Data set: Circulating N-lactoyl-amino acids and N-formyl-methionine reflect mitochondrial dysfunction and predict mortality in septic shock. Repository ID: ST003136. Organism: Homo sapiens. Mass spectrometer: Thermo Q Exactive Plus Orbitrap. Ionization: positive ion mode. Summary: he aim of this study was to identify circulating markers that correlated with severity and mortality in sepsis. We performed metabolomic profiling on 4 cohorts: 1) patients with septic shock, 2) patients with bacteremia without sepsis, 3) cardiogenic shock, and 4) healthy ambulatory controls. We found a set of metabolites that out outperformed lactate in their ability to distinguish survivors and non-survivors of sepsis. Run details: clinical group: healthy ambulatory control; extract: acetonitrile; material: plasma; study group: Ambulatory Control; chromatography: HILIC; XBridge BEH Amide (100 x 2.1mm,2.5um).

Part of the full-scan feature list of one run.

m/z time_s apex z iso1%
131.090 267 2.9e6 1 8
176.066 267 2.2e6 - -
148.097 268 1.7e6 1 7
244.079 271 4.5e6 1 8
175.058 271 2.1e6 1 4
122.081 271 1.3e6 - -
139.050 272 1.3e7 1 6
86.060 272 1.2e6 1 3
221.158 273 2.8e7 1 11
218.139 273 1.8e7 1 11
158.118 273 1.5e6 1 7
150.058 274 3.7e7 1 0
133.032 274 9.8e6 1 5
151.062 274 2.0e6 1 6
104.107 275 6.9e7 - -
194.022 275 1.6e6 - -
118.086 279 2.4e8 1 0
287.196 279 1.4e7 1 15
261.181 279 1.4e7 1 12
119.090 279 1.3e7 1 2
140.068 279 1.0e7 1 5
283.163 279 8.5e6 1 12
257.147 279 6.9e6 1 10
247.201 279 5.0e6 1 13
309.178 279 4.4e6 - -
235.165 279 4.3e6 1 11
156.042 279 2.4e6 1 6
221.186 279 1.8e6 1 8
144.102 280 3.0e8 1 0
145.105 280 2.3e7 1 2
166.084 280 5.8e6 1 7
84.081 280 1.7e6 - -
128.953 280 1.5e6 - -
130.086 282 2.2e7 1 6
202.155 283 6.9e6 1 9
176.139 283 3.1e6 1 8
178.086 284 1.8e6 1 12
104.107 286 1.0e8 1 0
105.110 286 5.5e6 1 2
134.118 286 1.9e6 1 5
175.108 286 1.3e6 1 7
182.081 288 6.4e7 1 10
165.055 288 1.2e7 1 10
136.076 288 1.0e7 1 8
411.049 288 5.8e6 1 9
123.044 288 3.5e6 1 8
119.049 288 1.8e6 1 8
147.044 288 1.6e6 1 9
204.063 288 1.4e6 1 9
138.055 289 7.7e6 1 7
72.081 289 3.5e6 - -
122.081 289 1.5e6 1 6
180.049 290 4.2e6 1 4
158.067 291 2.4e6 1 4
118.086 292 2.1e8 1 0
119.090 292 1.2e7 1 2
160.097 292 1.0e7 1 7
148.097 292 4.8e6 1 6
148.004 292 3.2e6 - -
73.084 292 2.0e6 - -
188.103 292 1.7e6 1 8
218.150 292 1.1e6 - -
72.081 293 4.0e7 1 0
243.101 293 2.1e6 1 9
523.048 293 1.2e6 1 15
398.033 293 1.1e6 - -
126.022 295 4.5e7 1 2
72.081 295 2.8e7 1 0
262.165 295 1.5e6 1 14
322.187 297 2.0e6 1 14
154.047 297 1.2e6 - -
207.142 298 1.3e8 1 10
104.071 298 1.4e7 1 4
196.023 298 1.0e6 - -
204.123 299 2.5e8 1 10
226.105 299 2.0e6 1 12
229.155 301 1.8e7 1 13
160.034 301 2.5e6 - -
84.081 301 1.4e6 1 7
137.071 302 2.2e7 1 7
130.086 302 1.6e7 1 6
70.065 302 1.0e7 1 12
138.053 302 9.1e6 1 5
116.073 302 5.5e6 - -
116.076 302 3.5e6 - -
116.066 302 2.8e6 1 8
116.077 302 1.4e6 - -
233.063 302 1.1e6 - -
138.053 303 4.8e6 1 10
169.986 303 3.2e6 1 2
195.074 303 2.0e6 - -
175.108 303 1.5e6 1 7
116.071 304 7.0e8 1 0
117.074 304 4.0e7 1 3
70.065 304 1.4e7 1 8
241.155 304 1.5e6 1 11
395.156 304 1.3e6 - -
203.053 305 9.3e7 1 7
209.073 305 9.3e7 - -
173.092 305 1.3e7 1 6
208.069 305 6.0e6 - -
148.004 305 5.8e6 1 4
250.099 305 5.4e6 1 2
186.112 305 5.4e6 1 10
244.079 305 4.9e6 1 10
389.136 305 2.2e6 1 7
205.068 305 2.1e6 1 9
145.097 305 1.7e6 1 6
219.026 305 1.7e6 1 7
397.122 305 1.5e6 1 8
225.047 305 1.3e6 - -
211.077 305 1.3e6 - -
383.116 305 1.1e6 1 22
182.081 306 3.2e6 - -
282.120 307 4.4e6 1 10
141.066 307 3.7e6 1 6
126.022 309 3.8e6 - -
248.149 309 1.5e6 1 12
198.087 309 1.2e6 - -
157.061 310 3.8e6 1 7
177.033 310 1.8e6 1 4
161.092 310 1.3e6 - -
104.071 311 1.1e7 - -
204.118 311 5.7e6 - -
198.097 311 5.7e6 1 7
186.107 311 2.8e6 1 2
180.087 311 2.8e6 1 7
318.131 311 1.2e6 - -
312.111 311 1.1e6 - -
132.065 312 1.6e6 1 7
104.071 313 3.9e7 1 5
286.119 313 2.9e6 - -
132.066 313 2.1e6 1 6
230.096 314 2.8e6 1 9
106.086 314 1.4e6 - -
162.112 316 1.2e7 1 7
252.078 316 3.4e6 1 10
128.071 317 1.8e6 1 7
308.141 317 1.7e6 - -
302.121 317 1.6e6 1 11
132.077 317 1.2e6 1 4
246.091 317 1.2e6 - -
169.036 318 6.6e6 - -
269.124 318 4.7e6 1 12
286.159 318 2.8e6 - -
280.139 318 2.5e6 1 12
134.081 318 1.6e6 1 6
148.097 318 1.0e6 1 6
122.081 319 6.8e6 1 4
131.118 319 1.2e6 1 7
295.129 319 1.1e6 - -
148.043 320 4.1e6 1 5
143.082 320 1.3e6 - -
277.089 320 1.1e6 - -
225.047 322 2.5e6 - -
219.027 322 2.3e6 1 7
156.042 324 1.4e6 - -
122.925 325 1.2e6 - -
94.930 326 3.2e7 - -
119.925 326 2.7e6 - -
316.920 326 2.4e6 1 6
472.785 326 1.0e6 - -
414.897 326 1.0e6 - -
136.940 328 3.0e8 1 2
234.917 328 1.4e8 1 4
332.894 328 1.2e8 1 6
176.875 328 7.4e7 1 1
430.871 328 2.2e7 1 9
528.848 328 1.8e7 1 12
290.884 328 1.5e7 1 4
626.825 328 1.3e7 1 12
372.829 328 7.9e6 1 7
137.943 328 6.1e6 1 5
96.928 328 4.9e6 - -
470.806 328 3.8e6 1 8
336.890 328 3.5e6 1 7
666.760 328 3.2e6 1 28
724.802 328 3.1e6 1 14
192.907 328 3.0e6 - -
274.852 328 2.5e6 1 5
238.913 328 2.3e6 - -
334.874 328 2.1e6 1 7
568.783 328 2.1e6 1 10
218.943 328 2.0e6 - -
764.737 328 1.9e6 1 31
530.827 328 1.7e6 1 10
628.803 328 1.6e6 1 13
330.819 328 1.4e6 - -
180.871 328 1.3e6 - -
486.837 328 1.3e6 1 10
532.845 328 1.2e6 1 13
318.879 328 1.1e6 1 8
434.867 328 1.0e6 1 12
862.714 329 1.2e6 1 30
822.779 329 1.2e6 1 22
630.822 329 1.1e6 1 19
119.925 330 2.7e6 - -
136.945 330 1.8e6 1 5
560.885 331 2.7e6 1 7
658.862 331 2.6e6 - -
557.875 331 2.3e6 1 12
132.066 331 2.2e6 1 5
655.851 331 1.7e6 1 21
660.861 331 1.0e6 - -
168.977 332 6.0e7 - -
165.967 332 4.5e7 1 3
94.930 332 3.1e7 - -
93.065 332 2.0e7 - -
364.931 332 1.1e7 1 5
266.954 332 1.1e7 1 2
361.920 332 9.0e6 1 8
170.975 332 8.9e6 - -
263.944 332 8.4e6 1 5
295.980 332 5.1e6 - -
393.957 332 3.6e6 - -
298.990 332 3.3e6 - -
462.908 332 2.8e6 1 5
396.967 332 2.4e6 - -
459.898 332 2.1e6 - -
292.970 332 1.9e6 - -
322.920 332 1.8e6 - -
319.910 332 1.5e6 - -
390.947 332 1.5e6 - -
687.888 332 1.4e6 - -
224.943 332 1.4e6 - -
404.866 332 1.3e6 - -
297.978 332 1.2e6 - -
589.911 332 1.2e6 - -
491.934 332 1.2e6 - -
401.856 332 1.0e6 - -
395.955 332 1.0e6 - -
170.033 335 1.8e7 1 4
132.077 335 1.1e7 1 4
173.052 335 1.1e7 1 4
207.989 335 1.0e7 - -
135.096 335 6.1e6 1 4
211.007 335 5.5e6 - -
305.965 335 1.5e6 - -
209.987 335 1.4e6 - -
152.022 335 1.0e6 - -
96.928 336 4.8e6 - -
307.102 337 3.1e6 - -
114.032 337 2.0e6 - -
209.125 338 1.3e8 1 7
200.068 338 5.5e7 1 7
140.995 338 6.7e6 1 4
203.087 338 1.8e6 - -
379.286 338 1.8e6 - -
208.118 338 1.2e6 - -
314.787 338 1.1e6 - -
232.842 338 1.0e6 - -
341.330 339 8.6e6 - -
195.977 339 4.6e6 - -
370.230 339 1.5e6 - -
76.076 339 1.3e6 - -
171.169 340 4.8e8 1 6
162.113 340 3.1e8 1 8
120.066 340 2.4e7 1 5
332.274 340 9.0e6 - -
165.131 340 8.4e6 - -
170.163 340 4.8e6 - -
102.055 340 4.4e6 - -
74.060 340 2.3e6 - -
172.166 340 1.8e6 - -
317.056 340 1.3e6 - -
163.110 340 1.0e6 - -
160.901 342 1.1e7 - -
218.943 342 5.6e6 - -
180.003 342 3.7e6 - -
78.956 342 3.5e6 - -
129.066 342 1.2e6 - -
193.151 343 1.6e7 - -
144.927 343 1.3e7 - -
184.094 343 1.2e7 - -
153.158 343 1.1e7 1 7
120.966 343 1.0e7 - -
164.029 343 7.8e6 1 4
242.962 343 4.7e6 - -
291.127 343 1.4e6 - -
266.923 343 1.0e6 - -
125.021 343 1.0e6 - -
284.972 344 3.0e7 1 6
202.969 344 1.4e7 1 4
191.114 344 1.1e7 - -
366.975 344 9.8e6 1 9
448.978 344 6.3e6 1 14
175.140 344 5.4e6 - -
308.933 344 4.2e6 - -
275.154 344 3.3e6 1 9
266.097 344 2.2e6 1 8
328.035 344 2.0e6 - -
137.029 344 1.9e6 - -
246.033 344 1.6e6 - -
134.019 344 1.5e6 - -
146.019 345 1.5e7 1 5
120.003 345 8.3e6 1 5
530.981 345 3.8e6 1 13
612.984 345 1.9e6 1 18
309.977 345 1.7e6 - -
244.006 345 1.4e6 - -
257.143 345 1.3e6 - -
694.987 345 1.3e6 1 16
307.971 345 1.1e6 - -
104.992 346 3.9e8 - -
122.010 346 1.5e7 - -
286.016 346 9.6e6 1 4
284.009 346 6.4e6 - -
254.983 346 3.4e6 1 9
269.014 346 3.3e6 - -
450.022 346 3.2e6 - -
435.009 346 3.0e6 - -
532.025 346 3.0e6 1 11
368.019 346 2.9e6 - -
353.006 346 2.9e6 1 11
762.020 346 2.8e6 - -
517.012 346 2.2e6 - -
448.015 346 2.1e6 - -
204.013 346 2.0e6 - -
187.004 346 1.8e6 - -
530.018 346 1.7e6 - -
366.012 346 1.7e6 - -
614.028 346 1.6e6 - -
696.030 346 1.4e6 - -
268.979 346 1.4e6 - -
612.021 346 1.2e6 - -
202.006 346 1.2e6 - -
681.018 346 1.2e6 - -
391.980 346 1.1e6 - -
575.977 346 1.1e6 - -
555.986 346 1.0e6 - -
855.000 348 1.2e6 - -
761.016 350 1.5e7 - -
925.022 350 4.7e6 1 29
144.985 350 4.0e6 - -
188.999 350 2.3e6 - -
772.997 350 2.3e6 2 48
691.496 350 1.6e6 - -
896.002 350 1.2e6 1 30
638.011 350 1.1e6 2 44
186.995 351 2.8e8 - -
351.001 351 1.6e8 1 9
270.002 351 3.4e7 1 18
679.013 351 2.6e7 - -
843.019 351 9.4e6 1 22
608.991 351 6.5e6 - -
649.992 351 5.9e6 - -
268.987 351 4.6e6 - -
690.994 351 4.1e6 - -
731.995 351 3.2e6 1 17
948.984 351 3.1e6 1 21
106.996 351 2.1e6 - -
650.494 351 1.7e6 - -
662.475 351 1.6e6 - -
813.999 351 1.6e6 - -
720.016 351 1.5e6 2 49
907.983 351 1.3e6 2 61
732.497 351 1.2e6 2 47
75.444 351 1.1e6 - -
570.012 353 1.6e6 - -
191.040 354 4.0e7 1 5
169.058 354 2.5e7 1 5
147.076 354 1.4e7 1 6
355.046 354 1.2e7 1 12
273.043 354 1.0e7 1 8
437.049 354 6.6e6 1 13
519.052 354 5.5e6 1 17
601.055 354 4.6e6 1 15
295.025 354 3.1e6 - -
213.022 354 2.5e6 - -
151.048 354 2.5e6 - -
683.058 354 2.4e6 - -
379.007 354 2.3e6 - -
461.010 354 1.9e6 - -
625.016 354 1.7e6 - -
84.044 354 1.7e6 - -
152.032 354 1.6e6 - -
543.014 354 1.4e6 - -
765.061 354 1.2e6 - -
581.992 354 1.0e6 - -
707.019 354 1.0e6 - -
178.059 356 4.4e6 1 6
144.985 356 3.5e6 - -
200.041 358 4.5e6 1 6
156.077 358 4.2e6 1 7
282.043 358 2.0e6 - -
364.047 358 1.3e6 - -
153.024 359 9.2e6 - -
150.014 359 4.6e6 - -
317.030 359 3.4e6 - -
235.027 359 1.9e6 - -
314.020 359 1.8e6 - -
109.060 359 1.7e6 - -
481.036 359 1.3e6 - -
232.017 359 1.3e6 - -
399.033 359 1.0e6 - -
177.025 360 4.3e6 - -
341.031 360 1.5e6 - -
259.028 360 1.4e6 - -
280.092 361 5.0e6 - -
362.095 361 2.5e6 - -
